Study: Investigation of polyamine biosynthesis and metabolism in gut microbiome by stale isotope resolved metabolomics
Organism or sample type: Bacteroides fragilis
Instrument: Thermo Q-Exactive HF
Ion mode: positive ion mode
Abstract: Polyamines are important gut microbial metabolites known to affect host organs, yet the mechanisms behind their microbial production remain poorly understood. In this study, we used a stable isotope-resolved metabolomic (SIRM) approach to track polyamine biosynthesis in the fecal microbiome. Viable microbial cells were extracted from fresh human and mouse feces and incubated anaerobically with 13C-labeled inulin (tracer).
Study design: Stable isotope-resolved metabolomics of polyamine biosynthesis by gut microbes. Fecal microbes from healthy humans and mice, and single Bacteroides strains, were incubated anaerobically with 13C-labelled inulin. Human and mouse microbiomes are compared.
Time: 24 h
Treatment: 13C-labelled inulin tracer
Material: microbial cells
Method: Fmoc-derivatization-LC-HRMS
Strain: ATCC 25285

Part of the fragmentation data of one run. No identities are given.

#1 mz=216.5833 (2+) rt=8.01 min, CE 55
176.0137:40 176.0595:7 178.0780:67 179.0860:100 180.0892:12 185.0601:6 187.0757:57 194.0243:13 199.0296:7 205.0863:18

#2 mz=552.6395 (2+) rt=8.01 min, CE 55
171.9920:32 178.0781:64 179.0860:100 180.0892:12 190.0027:42 208.0134:6 241.0542:4

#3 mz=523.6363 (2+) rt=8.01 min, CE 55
86.0607:8 171.9921:16 178.0780:52 179.0860:100 180.0893:12 190.0026:33 213.0551:6 231.0656:10 241.0539:7 273.0437:7

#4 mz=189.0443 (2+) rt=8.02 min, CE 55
56.9657:42 113.9867:7 131.9971:7 150.0077:30 168.0183:11 173.0238:5 178.0780:59 179.0860:100 180.0892:15

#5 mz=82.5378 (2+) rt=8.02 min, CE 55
55.0551:22 56.9657:100 58.5055:10 67.5107:26 71.0299:62 76.5160:13 79.0187:8 80.0351:13 82.5378:20 100.0249:19

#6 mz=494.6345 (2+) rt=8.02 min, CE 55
70.0659:9 175.9871:6 178.0780:49 179.0860:100 180.0892:14 190.0026:11 241.0539:7 263.0819:17 273.0439:8 354.0660:5

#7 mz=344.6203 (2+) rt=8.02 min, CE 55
81.0706:12 102.0918:9 150.0076:9 178.0780:69 179.0860:100 180.0894:12 202.1419:23 213.0551:15 231.0656:23 304.8734:16

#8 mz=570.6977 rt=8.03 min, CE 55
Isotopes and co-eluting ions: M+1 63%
56.9656:7 178.0780:82 179.0861:100 180.0894:16 190.0028:6 265.0865:4 283.0970:8 285.1117:6 326.1027:5 328.1185:7

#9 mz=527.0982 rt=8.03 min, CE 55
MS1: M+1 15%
56.9656:95 171.9919:47 178.0780:18 179.0861:32 180.0891:9 190.0025:100 208.0131:16 213.0184:13 241.0537:8 273.0437:8

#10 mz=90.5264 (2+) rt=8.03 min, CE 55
56.9657:36 68.9529:49 71.4229:21 72.9379:28 74.4284:17 87.0047:33 88.6289:18 113.9643:100 117.8873:17 131.9745:18

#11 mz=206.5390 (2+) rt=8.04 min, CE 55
56.9656:27 60.7803:27 61.1092:27 81.0706:27 137.6285:26 178.0780:86 179.0856:100 180.0891:45 189.0818:42 229.4669:27

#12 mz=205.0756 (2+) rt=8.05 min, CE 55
97.0082:36 125.0028:25 139.0185:24 149.0235:58 160.0187:30 176.0137:100 178.0780:75 179.0862:90 187.0757:31 194.0242:32

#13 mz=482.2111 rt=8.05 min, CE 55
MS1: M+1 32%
84.0815:8 139.0867:14 176.0136:6 178.0779:52 179.0858:100 180.0891:8 190.0025:6 195.1130:17 238.1189:11 243.0560:6

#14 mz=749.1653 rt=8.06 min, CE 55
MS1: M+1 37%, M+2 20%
56.9656:100 70.0659:7 171.9919:55 178.0780:15 179.0859:35 190.0025:96 195.0081:12 213.0184:12 241.0538:17 273.0436:19

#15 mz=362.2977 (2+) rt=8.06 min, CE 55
57.0708:8 62.0609:9 81.0706:30 84.0815:17 102.0919:100 123.1172:32 178.0779:11 179.0860:32 283.2634:45 340.3214:9

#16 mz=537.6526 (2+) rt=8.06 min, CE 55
167.9972:4 171.9921:4 178.0779:55 179.0859:100 180.0891:14 186.0077:39 190.0025:8 204.0182:32 209.0237:7 364.0859:4

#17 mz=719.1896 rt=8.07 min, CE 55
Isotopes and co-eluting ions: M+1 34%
56.9656:45 160.0283:8 161.0124:20 167.9971:6 178.0779:19 179.0859:40 186.0076:91 204.0182:100 209.0236:19 227.0341:10

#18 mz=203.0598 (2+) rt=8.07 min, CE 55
56.9657:21 142.0178:15 160.0283:55 176.0137:9 178.0389:26 178.0780:63 179.0860:100 180.0892:15 183.0443:7

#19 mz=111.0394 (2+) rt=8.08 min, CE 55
61.0772:39 68.9528:100 68.9980:35 69.0342:59 70.9426:41 83.0608:41 96.5314:96 100.0248:39 105.0037:47 105.5364:44

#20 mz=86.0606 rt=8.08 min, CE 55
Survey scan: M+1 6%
68.0503:1 69.0343:13 70.0377:1 86.0607:100

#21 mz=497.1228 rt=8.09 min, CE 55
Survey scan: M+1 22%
56.9657:37 160.0284:8 161.0124:17 167.9972:7 178.0781:13 179.0860:26 186.0076:99 204.0182:100 209.0238:21 227.0342:9

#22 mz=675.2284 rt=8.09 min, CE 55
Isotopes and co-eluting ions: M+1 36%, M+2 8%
164.0499:25 178.0779:25 179.0858:54 180.0891:5 187.1024:7 189.0453:6 214.0656:5 231.0922:100 232.0761:4 232.0955:4

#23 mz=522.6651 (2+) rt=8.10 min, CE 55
86.0607:6 160.0283:5 167.9970:5 178.0779:50 179.0858:100 180.0891:13 186.0076:53 204.0182:42 209.0236:5 364.0862:7

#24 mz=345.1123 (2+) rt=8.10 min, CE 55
56.9656:11 161.0123:7 167.9971:7 178.0779:73 179.0859:100 180.0891:13 186.0076:61 204.0182:45 209.0237:7 364.0850:4

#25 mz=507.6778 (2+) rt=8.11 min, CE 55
86.0607:13 161.0123:5 167.9970:6 178.0779:36 179.0858:100 180.0891:12 186.0076:57 204.0182:45 209.0237:7 364.0858:8

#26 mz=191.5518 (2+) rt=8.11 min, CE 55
56.9656:20 105.9635:15 142.0179:15 160.0284:50 169.0650:12 178.0390:22 178.0780:77 179.0860:100 180.0892:17 183.0443:7

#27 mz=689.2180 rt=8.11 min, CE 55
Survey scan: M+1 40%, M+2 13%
56.9656:35 143.0017:6 160.0283:7 161.0123:18 167.9971:8 179.0858:11 186.0076:100 204.0182:86 209.0236:20 227.0341:9

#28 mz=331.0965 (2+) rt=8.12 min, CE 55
57.0707:19 60.0452:35 70.0659:26 88.0764:39 106.0868:21 178.0780:70 179.0859:100 186.0076:30 204.0183:30 312.3262:17

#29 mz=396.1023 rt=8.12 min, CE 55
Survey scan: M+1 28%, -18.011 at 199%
97.0082:12 116.0710:7 148.0551:9 164.0500:35 174.0344:35 178.0779:57 179.0858:100 180.0892:10 192.0449:57

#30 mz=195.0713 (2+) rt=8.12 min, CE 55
135.0443:32 144.0508:38 162.0613:30 164.0501:20 165.0702:15 167.0858:55 177.0701:20 178.0780:54 179.0859:100 231.0923:58
